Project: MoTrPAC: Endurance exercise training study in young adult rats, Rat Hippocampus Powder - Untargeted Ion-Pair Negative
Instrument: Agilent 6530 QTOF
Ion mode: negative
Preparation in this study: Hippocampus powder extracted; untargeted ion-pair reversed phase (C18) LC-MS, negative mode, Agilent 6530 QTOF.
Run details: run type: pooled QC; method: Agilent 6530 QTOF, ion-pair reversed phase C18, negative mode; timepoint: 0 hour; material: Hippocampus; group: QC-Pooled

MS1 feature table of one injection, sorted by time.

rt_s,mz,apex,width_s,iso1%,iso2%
926,748.550,2.0e3,8,51,-
926,729.385,1.9e3,8,-,-
926,610.314,1.7e3,6,55,-
926,730.386,1.5e3,8,-,-
926,1071.679,1.5e3,6,-,-
926,832.517,1.2e3,8,-,-
926,471.268,1.1e3,21,-,-
927,633.352,4.5e3,8,47,-
927,1178.178,4.3e3,11,-,-
927,774.565,4.1e3,6,42,-
927,630.377,3.2e3,8,-,-
927,335.221,2.8e3,8,-,-
927,744.369,1.9e3,9,39,-
927,556.310,1.9e3,9,-,-
927,696.381,1.7e3,5,-,-
927,1169.595,1.4e3,6,65,-
927,552.333,1.3e3,12,-,-
927,395.248,1.3e3,7,-,-
927,832.320,1.2e3,6,-,-
927,670.334,1.2e3,8,-,-
928,338.196,3.3e3,8,-,-
928,933.555,2.2e3,5,81,-
928,576.216,2.1e3,5,-,-
928,930.584,1.6e3,4,69,-
928,907.539,1.3e3,5,-,-
928,821.434,1.2e3,8,-,-
928,1018.534,1.1e3,5,-,-
929,655.472,3.6e3,6,-,-
929,491.239,3.2e3,5,36,-
929,497.188,2.8e3,6,-,-
929,656.476,2.8e3,5,-,-
929,681.371,1.7e3,13,-,-
929,762.432,1.3e3,4,71,-
929,457.401,1.2e3,5,-,-
930,681.323,2.6e3,6,43,-
930,603.439,2.2e3,5,44,-
930,1179.182,1.8e3,12,43,-
930,678.399,1.5e3,15,-,-
930,1120.668,1.5e3,5,-,-
930,420.198,1.3e3,6,-,-
